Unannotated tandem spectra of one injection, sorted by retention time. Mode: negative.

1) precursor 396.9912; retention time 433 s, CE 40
```text
52.9466 (0.182)
90.9332 (0.184)
146.9238 (0.257)
160.9777 (0.487)
166.9941 (0.157)
268.9869 (0.186)
285.1075 (0.656)
288.9931 (0.281)
290.9908 (0.610)
300.9784 (0.452)
301.0141 (0.327)
306.9834 (0.164)
326.1091 (0.199)
328.9880 (0.266)
356.9886 (1.000)
376.9938 (0.742)
```

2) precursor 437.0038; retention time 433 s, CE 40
```text
136.9323 (0.362)
146.9615 (0.345)
164.9290 (0.800)
172.7917 (0.179)
174.9572 (0.434)
232.9179 (0.483)
288.9942 (0.235)
293.0078 (0.185)
300.9821 (0.330)
376.9918 (0.292)
396.9957 (0.482)
417.0029 (0.270)
437.0019 (1.000)
```

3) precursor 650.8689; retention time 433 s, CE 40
```text
174.9576 (0.534)
214.1735 (0.197)
216.1848 (1.000)
216.2116 (0.881)
246.2645 (0.204)
271.2286 (0.209)
300.9901 (0.604)
406.9925 (0.198)
453.8485 (0.203)
453.9317 (0.195)
```

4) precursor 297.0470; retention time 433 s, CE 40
```text
79.0293 (0.104)
85.9829 (0.121)
92.9276 (0.270)
102.9566 (0.115)
132.9809 (0.272)
149.0089 (1.000)
160.9773 (0.379)
178.9933 (0.122)
190.9937 (0.140)
223.0306 (0.118)
228.9884 (0.578)
229.1826 (0.178)
248.9975 (0.291)
253.9963 (0.100)
256.9883 (0.795)
264.9886 (0.471)
276.9945 (0.709)
281.0196 (0.243)
```

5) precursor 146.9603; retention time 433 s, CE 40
```text
95.0627 (0.213)
111.0481 (0.197)
118.9652 (1.000)
137.8925 (0.249)
```

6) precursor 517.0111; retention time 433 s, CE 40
```text
52.0431 (0.117)
69.0373 (0.177)
112.9844 (1.000)
129.0922 (0.200)
152.9969 (0.172)
174.9573 (0.322)
176.9614 (0.194)
183.1398 (0.145)
214.2679 (0.256)
242.9452 (0.205)
301.0008 (0.530)
313.2438 (0.576)
335.2255 (0.424)
381.2295 (0.540)
422.4200 (0.139)
476.9901 (0.209)
497.0087 (0.229)
517.0142 (0.621)
```

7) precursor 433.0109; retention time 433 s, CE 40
```text
113.8551 (0.052)
152.9964 (0.138)
160.9759 (0.104)
214.0995 (0.087)
214.1199 (1.000)
300.9946 (0.288)
315.1629 (0.070)
352.9874 (0.096)
364.9888 (0.094)
387.2539 (0.069)
392.9921 (0.116)
412.9966 (0.086)
```

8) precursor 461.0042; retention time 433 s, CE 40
```text
63.9038 (0.076)
67.9825 (0.084)
154.1837 (0.089)
214.1677 (0.360)
214.1935 (1.000)
300.9865 (0.353)
324.9654 (0.091)
380.9947 (0.117)
400.9892 (0.191)
420.9987 (0.167)
441.0010 (0.265)
```

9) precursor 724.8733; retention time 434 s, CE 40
```text
112.9853 (0.093)
159.1297 (0.073)
214.9863 (1.000)
301.0044 (0.229)
595.0176 (0.076)
```

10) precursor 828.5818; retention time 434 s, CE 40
```text
100.1005 (0.512)
159.0930 (0.468)
233.1818 (0.545)
300.9820 (1.000)
661.8243 (0.541)
```

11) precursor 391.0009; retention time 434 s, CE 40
```text
61.0565 (0.045)
74.0998 (0.049)
93.9220 (0.049)
113.0823 (0.060)
181.9215 (0.062)
213.8809 (0.079)
213.9010 (1.000)
260.2886 (0.052)
266.9899 (0.058)
300.9918 (0.293)
302.9878 (0.119)
303.2295 (0.059)
304.9870 (0.199)
322.9948 (0.065)
330.9863 (0.077)
350.9935 (0.260)
370.9900 (0.268)
390.9967 (0.554)
```

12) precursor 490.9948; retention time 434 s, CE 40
```text
97.1041 (0.076)
112.9857 (0.097)
137.1167 (0.102)
174.9582 (0.094)
214.0792 (1.000)
214.1053 (0.335)
218.9853 (0.130)
293.2166 (0.114)
300.9612 (0.164)
301.0034 (0.359)
364.9937 (0.164)
399.8505 (0.083)
446.3445 (0.110)
450.9966 (0.103)
471.0121 (0.149)
```

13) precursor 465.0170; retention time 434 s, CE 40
```text
96.9536 (0.185)
96.9590 (0.947)
105.1271 (0.213)
118.9674 (0.226)
140.8270 (0.220)
152.9971 (0.609)
170.0599 (0.201)
198.1589 (0.177)
214.0528 (0.660)
214.0924 (1.000)
269.9189 (0.178)
300.9957 (0.409)
325.6532 (0.191)
327.1931 (0.241)
397.1970 (0.855)
408.0529 (0.205)
424.9928 (0.231)
444.9993 (0.403)
```

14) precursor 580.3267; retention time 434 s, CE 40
```text
73.1018 (0.054)
78.9584 (0.066)
98.0156 (0.059)
102.9566 (0.094)
103.1154 (0.056)
195.1403 (0.112)
215.8312 (0.097)
215.8561 (0.494)
277.2203 (0.135)
295.2283 (0.542)
300.9887 (0.167)
520.3045 (1.000)
```

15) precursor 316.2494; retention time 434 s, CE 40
```text
112.9845 (1.000)
180.9732 (0.117)
300.9694 (0.073)
301.0128 (0.072)
```

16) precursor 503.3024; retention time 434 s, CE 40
```text
140.0593 (0.062)
194.8979 (0.055)
214.1941 (0.073)
214.2161 (1.000)
300.9862 (0.295)
399.2573 (0.078)
462.9984 (0.079)
483.0051 (0.082)
503.3006 (0.317)
```

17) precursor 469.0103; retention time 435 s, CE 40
```text
112.9844 (0.404)
211.2601 (0.076)
214.0955 (1.000)
246.8523 (0.089)
248.9611 (0.087)
301.0044 (0.249)
388.9891 (0.086)
408.9963 (0.116)
425.3089 (0.142)
428.9939 (0.164)
448.9936 (0.117)
```

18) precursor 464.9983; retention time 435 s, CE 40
```text
78.9587 (0.332)
90.9330 (0.318)
96.9600 (0.829)
117.9396 (0.222)
152.9971 (0.772)
300.9703 (0.511)
301.0074 (0.383)
361.9798 (0.275)
397.1961 (0.335)
424.9952 (0.243)
451.0665 (0.244)
465.0002 (1.000)
```

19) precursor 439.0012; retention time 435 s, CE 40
```text
112.9857 (0.163)
166.9253 (0.235)
215.1581 (0.149)
301.0040 (0.163)
379.0006 (0.171)
399.0222 (0.146)
418.9980 (0.431)
438.9990 (1.000)
```

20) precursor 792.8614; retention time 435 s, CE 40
```text
74.9427 (0.130)
182.1175 (0.141)
215.0970 (0.767)
215.1232 (1.000)
223.7699 (0.144)
295.9825 (0.140)
300.9847 (0.610)
371.4273 (0.159)
```

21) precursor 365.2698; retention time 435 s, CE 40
```text
347.2593 (1.000)
365.2711 (0.639)
```

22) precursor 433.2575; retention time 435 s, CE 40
```text
78.9587 (0.098)
92.9955 (0.103)
152.9967 (0.249)
160.9767 (0.189)
266.9901 (0.132)
300.9792 (0.389)
306.9893 (0.131)
312.9921 (0.110)
315.1627 (0.296)
347.2588 (0.793)
352.9880 (0.120)
365.2701 (0.581)
369.2471 (0.112)
373.0003 (0.185)
387.2531 (1.000)
392.9904 (0.122)
413.0002 (0.268)
433.2528 (0.202)
```

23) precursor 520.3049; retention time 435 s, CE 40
```text
78.9579 (0.139)
112.9845 (1.000)
180.9740 (0.113)
195.1407 (0.089)
224.0702 (0.062)
248.9606 (0.359)
277.2201 (0.109)
295.2277 (0.467)
300.9826 (0.208)
316.9474 (0.121)
520.3043 (0.538)
```

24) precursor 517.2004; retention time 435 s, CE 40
```text
78.9585 (0.148)
112.9845 (0.360)
129.0923 (0.110)
146.9619 (0.104)
152.9970 (0.215)
174.9570 (0.163)
176.9633 (0.088)
215.1681 (1.000)
301.0045 (0.177)
313.2434 (0.177)
335.2249 (0.171)
381.2287 (0.240)
449.2353 (0.125)
496.9927 (0.085)
```

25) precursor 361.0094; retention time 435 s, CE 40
```text
79.9571 (0.094)
89.0233 (0.908)
96.9599 (0.117)
112.9854 (0.189)
124.0521 (0.093)
157.0111 (1.000)
214.9935 (0.103)
215.1324 (0.302)
215.1707 (0.409)
225.0020 (0.119)
252.9912 (0.267)
253.2547 (0.097)
293.1801 (0.224)
293.2148 (0.147)
300.9979 (0.370)
320.9961 (0.215)
340.9937 (0.479)
```

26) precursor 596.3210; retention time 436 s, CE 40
```text
78.9580 (0.550)
152.9965 (0.237)
168.0438 (0.152)
179.0124 (0.128)
223.1354 (0.132)
224.0720 (0.154)
238.9373 (0.082)
242.0825 (0.164)
293.2121 (1.000)
300.9683 (0.247)
301.0109 (0.363)
482.2538 (0.095)
518.2962 (0.368)
536.3085 (0.290)
```

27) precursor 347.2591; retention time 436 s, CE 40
```text
133.8610 (0.019)
238.9939 (0.032)
240.9925 (0.054)
259.0012 (0.025)
278.9908 (0.062)
281.1092 (0.018)
286.9990 (0.029)
298.9958 (0.032)
301.0050 (0.057)
306.9869 (0.101)
326.9956 (0.101)
347.2599 (1.000)
```

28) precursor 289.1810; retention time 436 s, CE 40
```text
112.9859 (0.215)
114.9881 (0.083)
116.9957 (0.093)
130.9825 (0.295)
146.9606 (0.389)
158.9797 (0.224)
174.9552 (0.657)
200.9985 (0.113)
213.9119 (0.286)
213.9378 (0.837)
221.0049 (0.098)
221.1218 (0.101)
228.9934 (0.220)
240.9925 (0.223)
245.1947 (0.128)
248.9996 (0.171)
268.9890 (0.293)
289.1809 (1.000)
```

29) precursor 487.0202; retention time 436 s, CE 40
```text
53.0089 (0.178)
109.0658 (0.523)
113.9109 (0.174)
160.0173 (0.604)
175.0387 (0.860)
213.8691 (0.222)
213.9062 (1.000)
213.9468 (0.603)
300.9753 (0.345)
302.9926 (0.301)
322.9969 (0.222)
363.0106 (0.203)
443.3239 (0.589)
446.9969 (0.282)
466.9984 (0.238)
```

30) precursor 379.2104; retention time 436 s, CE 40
```text
118.9651 (0.055)
146.9603 (0.457)
174.9555 (1.000)
242.9436 (0.265)
311.2231 (0.064)
```

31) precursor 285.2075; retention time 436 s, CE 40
```text
67.0302 (0.034)
78.9579 (0.220)
92.8761 (0.035)
92.9957 (0.039)
120.9611 (0.240)
148.9564 (0.453)
160.9812 (0.037)
178.9941 (0.155)
197.0038 (0.050)
201.0023 (0.037)
206.1224 (0.041)
216.2723 (0.319)
216.9466 (0.121)
216.9897 (0.231)
225.0007 (0.067)
244.9825 (0.266)
264.9944 (0.282)
285.2074 (1.000)
```

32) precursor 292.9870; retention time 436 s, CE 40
```text
79.9566 (0.173)
89.0233 (1.000)
96.9591 (0.641)
112.9854 (0.093)
157.0110 (0.646)
178.9942 (0.206)
185.0039 (0.088)
197.1195 (0.171)
220.1525 (0.097)
221.1566 (0.099)
233.0053 (0.102)
252.9929 (0.308)
272.9993 (0.261)
275.2038 (0.111)
292.9884 (0.527)
```

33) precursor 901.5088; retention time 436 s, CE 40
```text
87.9998 (0.074)
147.9240 (0.060)
214.1715 (1.000)
300.9904 (0.295)
305.9668 (0.067)
```

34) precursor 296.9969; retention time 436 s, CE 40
```text
92.9274 (0.172)
132.9808 (0.161)
149.0087 (0.438)
160.9768 (0.291)
166.9243 (0.085)
183.0128 (0.082)
216.1901 (0.264)
216.2261 (0.093)
228.9679 (0.075)
228.9917 (0.308)
229.1835 (0.106)
248.9975 (0.167)
256.9817 (0.392)
261.0798 (0.087)
264.9876 (0.234)
276.9893 (0.522)
281.0166 (0.142)
297.0009 (1.000)
```

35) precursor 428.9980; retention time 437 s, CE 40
```text
68.9025 (0.114)
76.0350 (0.115)
89.0239 (0.489)
112.9855 (0.247)
115.9393 (0.107)
157.0127 (0.367)
158.0168 (0.100)
225.0011 (0.149)
293.1794 (0.145)
300.9925 (0.341)
302.9914 (0.175)
349.0045 (0.124)
368.9817 (0.232)
388.9928 (0.209)
408.9956 (0.293)
428.9919 (1.000)
```

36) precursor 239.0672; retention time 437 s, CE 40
```text
102.9557 (0.770)
112.9859 (0.061)
140.9961 (0.032)
190.9947 (0.064)
199.0021 (0.043)
207.0408 (0.159)
213.9366 (0.259)
218.9870 (0.078)
223.0279 (0.232)
239.0673 (1.000)
```

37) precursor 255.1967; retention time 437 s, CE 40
```text
78.9583 (0.066)
92.9953 (0.095)
140.9957 (0.050)
159.0287 (0.044)
166.9936 (0.074)
170.9882 (0.061)
186.9403 (0.144)
194.9897 (0.123)
206.9884 (0.058)
214.9930 (0.198)
215.9767 (0.440)
235.0022 (0.164)
255.1999 (1.000)
```

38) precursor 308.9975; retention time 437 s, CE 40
```text
96.9590 (0.240)
104.9527 (1.000)
110.9757 (0.193)
112.9860 (0.139)
146.9618 (0.067)
172.9419 (0.089)
174.9555 (0.099)
204.9911 (0.108)
240.9336 (0.111)
240.9925 (0.192)
241.1823 (0.109)
242.9879 (0.085)
247.2108 (0.087)
268.9886 (0.161)
288.9959 (0.240)
291.1962 (0.238)
300.9910 (0.189)
308.9954 (0.371)
```

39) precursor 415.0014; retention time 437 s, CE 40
```text
148.9571 (0.178)
278.9171 (0.242)
286.9965 (0.135)
300.9653 (0.158)
300.9998 (0.320)
326.9883 (0.144)
328.9885 (0.222)
334.9975 (0.215)
354.9921 (0.252)
370.2206 (0.134)
374.9890 (0.257)
394.9834 (0.324)
414.9968 (1.000)
```

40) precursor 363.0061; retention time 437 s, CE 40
```text
70.9985 (0.050)
102.9881 (0.047)
114.9877 (0.180)
130.9828 (0.479)
158.9777 (1.000)
215.1306 (0.124)
215.1674 (0.063)
226.9661 (0.385)
300.9982 (0.052)
302.9926 (0.111)
322.9966 (0.123)
334.1221 (0.239)
342.9930 (0.059)
```

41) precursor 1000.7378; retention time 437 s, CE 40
```text
78.9583 (0.125)
122.1072 (0.100)
193.2383 (0.104)
279.2342 (1.000)
300.9792 (0.220)
453.7988 (0.102)
538.5306 (0.132)
1000.7388 (0.589)
```

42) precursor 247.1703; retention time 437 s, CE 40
```text
110.9749 (0.051)
122.9592 (0.008)
130.9926 (0.008)
150.9532 (0.033)
176.9977 (0.007)
178.9509 (0.040)
178.9648 (0.015)
178.9929 (0.048)
179.0092 (0.007)
180.9914 (0.010)
198.9992 (0.028)
206.9870 (0.038)
207.0088 (0.008)
215.1794 (0.031)
215.2062 (0.030)
226.9928 (0.050)
227.0179 (0.009)
247.1704 (1.000)
```

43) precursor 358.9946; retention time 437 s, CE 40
```text
80.1149 (0.161)
112.9855 (0.340)
145.0418 (0.160)
154.9952 (0.153)
202.9931 (0.216)
222.9629 (0.300)
254.9892 (0.272)
268.9846 (0.223)
271.0018 (0.225)
273.1906 (0.199)
290.9881 (0.385)
291.1634 (0.338)
291.2027 (0.686)
292.9867 (0.223)
300.9881 (1.000)
313.1800 (0.166)
318.9880 (0.686)
338.9960 (0.745)
```

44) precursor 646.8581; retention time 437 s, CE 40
```text
106.1084 (0.222)
277.1611 (0.250)
300.9897 (1.000)
322.3396 (0.234)
525.5104 (0.281)
```

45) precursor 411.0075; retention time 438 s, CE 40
```text
80.0578 (0.103)
180.1766 (0.123)
198.1893 (0.139)
281.2612 (0.164)
300.9996 (0.575)
302.9897 (0.199)
322.9970 (0.176)
330.9861 (0.199)
343.2596 (1.000)
350.9933 (0.357)
371.0006 (0.371)
390.9975 (0.467)
```

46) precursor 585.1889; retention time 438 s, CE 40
```text
57.0846 (0.127)
69.0474 (0.150)
112.9845 (1.000)
174.9561 (0.269)
223.0959 (0.174)
242.9460 (0.251)
300.9788 (0.429)
381.2300 (0.507)
403.2180 (0.188)
465.0080 (0.153)
```

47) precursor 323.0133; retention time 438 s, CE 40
```text
76.9599 (0.146)
84.0171 (0.152)
94.8665 (0.156)
178.9926 (0.190)
198.9995 (0.180)
214.9937 (0.204)
216.9905 (0.375)
254.9886 (0.405)
255.1996 (0.444)
262.9979 (0.446)
282.9820 (0.295)
300.9638 (0.496)
301.0078 (1.000)
302.9917 (0.739)
305.2161 (0.304)
```

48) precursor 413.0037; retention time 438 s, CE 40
```text
106.0729 (0.133)
112.0157 (0.105)
215.0538 (0.118)
301.0012 (0.192)
333.0032 (0.249)
344.2650 (0.163)
352.9915 (0.314)
372.9991 (0.397)
392.9988 (0.397)
412.9991 (1.000)
```

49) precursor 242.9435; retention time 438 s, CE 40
```text
118.9652 (0.154)
146.9603 (0.693)
174.9554 (1.000)
```

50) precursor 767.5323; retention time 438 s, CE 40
```text
85.0290 (0.213)
113.0244 (0.254)
255.2337 (0.986)
279.2352 (0.343)
300.9711 (1.000)
301.0145 (0.723)
517.9227 (0.234)
710.2540 (0.562)
765.8135 (0.239)
```

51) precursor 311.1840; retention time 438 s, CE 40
```text
118.9651 (0.085)
146.9603 (0.519)
174.9554 (1.000)
242.9435 (0.077)
243.1965 (0.133)
```

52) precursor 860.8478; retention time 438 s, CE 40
```text
97.0077 (0.314)
132.9608 (0.321)
211.1879 (0.339)
269.1716 (0.334)
300.9998 (1.000)
315.7202 (0.324)
396.9887 (0.378)
460.9842 (0.442)
840.2806 (0.356)
```

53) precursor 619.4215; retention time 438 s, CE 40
```text
300.9825 (1.000)
387.0559 (0.307)
610.9697 (0.296)
619.4277 (0.319)
```

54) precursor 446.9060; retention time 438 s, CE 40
```text
118.9652 (0.049)
146.9602 (0.490)
174.9554 (1.000)
215.9355 (0.101)
242.9434 (0.482)
310.9307 (0.073)
```

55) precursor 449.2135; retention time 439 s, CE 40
```text
78.9580 (0.411)
112.9846 (0.489)
146.9615 (0.103)
152.9949 (1.000)
174.9568 (0.158)
176.9615 (0.118)
201.1147 (0.183)
215.9639 (0.582)
215.9890 (0.109)
223.0977 (0.174)
244.9476 (0.105)
300.9960 (0.231)
313.2378 (0.380)
324.8818 (0.089)
335.2257 (0.216)
381.2261 (0.434)
388.9961 (0.155)
428.9986 (0.117)
```

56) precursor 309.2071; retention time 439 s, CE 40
```text
96.9589 (0.216)
104.9528 (1.000)
110.9756 (0.204)
112.9857 (0.125)
146.9611 (0.094)
174.9568 (0.109)
204.9914 (0.172)
209.1205 (0.122)
216.8250 (0.123)
216.8514 (0.296)
240.9356 (0.101)
240.9923 (0.154)
241.1806 (0.244)
268.9877 (0.147)
288.9954 (0.177)
291.1963 (0.236)
300.9925 (0.126)
309.2117 (0.828)
```

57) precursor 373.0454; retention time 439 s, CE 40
```text
74.9901 (0.268)
91.0210 (0.753)
146.9601 (0.694)
174.9553 (1.000)
208.9784 (0.216)
225.0087 (0.205)
236.9511 (0.140)
264.9918 (0.128)
266.9898 (0.160)
292.9875 (0.159)
301.0026 (0.443)
304.9145 (0.728)
312.9929 (0.153)
325.1362 (0.144)
327.1501 (0.686)
332.9947 (0.249)
352.9901 (0.319)
357.0130 (0.517)
```

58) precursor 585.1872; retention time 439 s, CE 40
```text
112.9845 (1.000)
117.9849 (0.223)
149.9960 (0.250)
166.8824 (0.185)
174.9569 (0.455)
176.9622 (0.247)
202.1640 (0.179)
242.9445 (0.276)
300.9810 (0.245)
301.0148 (0.214)
381.2294 (0.473)
```

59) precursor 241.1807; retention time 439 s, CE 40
```text
83.0497 (0.152)
92.9951 (0.048)
104.9528 (0.600)
109.8970 (0.042)
110.9747 (0.858)
137.0028 (0.084)
152.9978 (0.054)
154.9916 (0.278)
180.9934 (0.070)
192.9910 (0.093)
197.1929 (0.116)
200.9994 (0.134)
220.9871 (0.278)
221.0034 (0.094)
223.1730 (0.094)
225.0290 (0.083)
241.1810 (1.000)
```

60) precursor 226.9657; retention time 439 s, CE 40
```text
70.9982 (0.048)
86.9935 (0.060)
92.9955 (0.055)
102.9874 (0.126)
114.9877 (0.182)
130.9827 (0.806)
140.9955 (0.048)
142.9932 (0.103)
158.9778 (1.000)
163.0008 (0.073)
178.9942 (0.080)
181.0726 (0.059)
206.9899 (0.109)
217.2668 (0.135)
```

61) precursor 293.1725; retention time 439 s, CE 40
```text
79.9562 (0.963)
89.0234 (1.000)
92.9951 (0.173)
96.9590 (0.966)
157.0112 (0.819)
178.9940 (0.102)
197.1195 (0.211)
212.9984 (0.096)
221.1568 (0.116)
225.1858 (0.878)
243.1380 (0.123)
244.9861 (0.120)
245.1530 (0.379)
252.9884 (0.370)
261.1217 (0.108)
265.1826 (0.157)
272.9990 (0.417)
277.1454 (0.191)
```

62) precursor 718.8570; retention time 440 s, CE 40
```text
62.0781 (0.107)
81.0448 (0.108)
230.1560 (0.116)
300.9996 (1.000)
384.0143 (0.114)
469.9720 (0.112)
710.6346 (0.271)
```

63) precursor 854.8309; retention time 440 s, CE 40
```text
214.0269 (1.000)
234.8807 (0.056)
300.9998 (0.249)
350.3163 (0.058)
433.6771 (0.056)
```

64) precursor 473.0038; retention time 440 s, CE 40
```text
188.9405 (0.266)
237.0332 (0.293)
300.9647 (0.544)
301.0034 (1.000)
326.9875 (0.300)
337.1979 (0.282)
366.9852 (0.315)
433.0067 (0.462)
452.9995 (0.534)
```

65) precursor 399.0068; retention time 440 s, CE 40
```text
78.9583 (0.146)
151.9615 (0.107)
244.9856 (0.158)
262.9971 (0.131)
290.9901 (0.227)
301.0043 (0.344)
318.9821 (0.190)
330.9864 (0.294)
338.9933 (0.284)
358.9984 (0.321)
378.9955 (0.419)
399.0022 (1.000)
```

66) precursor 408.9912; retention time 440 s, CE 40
```text
67.0396 (0.049)
152.9960 (0.114)
185.9123 (0.060)
214.0399 (1.000)
300.9565 (0.074)
300.9908 (0.330)
302.9874 (0.102)
340.9871 (0.117)
368.9814 (0.130)
388.9934 (0.215)
```

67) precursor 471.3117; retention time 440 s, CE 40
```text
109.0655 (0.220)
112.9858 (0.131)
120.9193 (0.107)
123.0813 (0.130)
151.0766 (0.225)
300.9754 (0.325)
314.9867 (0.152)
403.2146 (0.171)
410.9987 (0.156)
430.9966 (0.220)
450.9991 (0.151)
471.3156 (1.000)
```

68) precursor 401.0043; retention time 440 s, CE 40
```text
74.0115 (0.098)
112.9859 (0.451)
214.2368 (0.613)
214.2634 (1.000)
265.1514 (0.151)
301.0028 (0.384)
302.2319 (0.106)
335.0013 (0.111)
340.9887 (0.228)
351.0066 (0.112)
361.0067 (0.156)
380.9914 (0.209)
```

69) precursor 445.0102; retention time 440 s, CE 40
```text
54.9111 (0.173)
104.9538 (0.811)
110.9756 (0.223)
112.9857 (0.399)
128.0419 (0.186)
172.9406 (0.209)
180.1080 (0.188)
213.9073 (0.176)
214.2057 (0.271)
214.2474 (1.000)
240.9324 (0.511)
301.0006 (0.200)
308.9176 (0.270)
404.9968 (0.319)
424.9984 (0.290)
```

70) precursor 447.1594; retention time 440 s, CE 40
```text
112.9847 (0.084)
118.9654 (0.046)
146.9603 (0.486)
174.9555 (1.000)
242.9434 (0.479)
243.1969 (0.066)
300.9995 (0.066)
310.9306 (0.072)
311.1835 (0.091)
```

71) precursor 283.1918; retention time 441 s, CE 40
```text
59.0127 (0.451)
110.9951 (0.095)
112.0529 (0.095)
139.9612 (0.099)
178.9933 (0.124)
194.9895 (0.209)
202.9941 (0.120)
214.9949 (0.224)
215.1650 (1.000)
216.9893 (0.434)
221.1906 (0.822)
222.9817 (0.126)
223.0025 (0.140)
242.9883 (0.167)
254.9892 (0.231)
262.9987 (0.418)
265.1850 (0.323)
```

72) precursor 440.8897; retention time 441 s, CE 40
```text
50.9561 (0.058)
69.9691 (0.073)
84.0632 (0.060)
118.9665 (0.076)
129.0332 (0.059)
130.9655 (0.065)
146.9604 (0.534)
174.9554 (1.000)
236.9481 (0.074)
300.9870 (0.363)
304.9145 (0.793)
327.1542 (0.311)
350.9988 (0.074)
373.1602 (0.107)
380.9870 (0.105)
400.9910 (0.150)
```

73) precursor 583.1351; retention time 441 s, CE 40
```text
112.9846 (0.091)
146.9603 (0.362)
174.9554 (1.000)
242.9434 (0.464)
310.9311 (0.252)
378.9176 (0.090)
```

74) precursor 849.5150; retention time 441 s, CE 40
```text
78.9586 (0.390)
96.9692 (0.184)
107.9619 (0.087)
152.9968 (0.164)
215.2373 (1.000)
241.0148 (0.246)
271.2314 (0.337)
279.2369 (0.216)
300.9949 (0.305)
327.1289 (0.090)
653.7665 (0.081)
790.0482 (0.090)
792.8016 (0.097)
846.3724 (0.105)
```

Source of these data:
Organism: Triticum aestivum
Instrument: Thermo Q Exactive HF-X Orbitrap
Study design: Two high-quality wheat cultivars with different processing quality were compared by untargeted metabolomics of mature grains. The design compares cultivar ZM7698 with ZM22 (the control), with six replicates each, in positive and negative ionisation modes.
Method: negative polarity, C18
Strain: Zhengmai 7698
Extract: 80% methanol
Material: grain
This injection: cultivar: ZM7698
Title: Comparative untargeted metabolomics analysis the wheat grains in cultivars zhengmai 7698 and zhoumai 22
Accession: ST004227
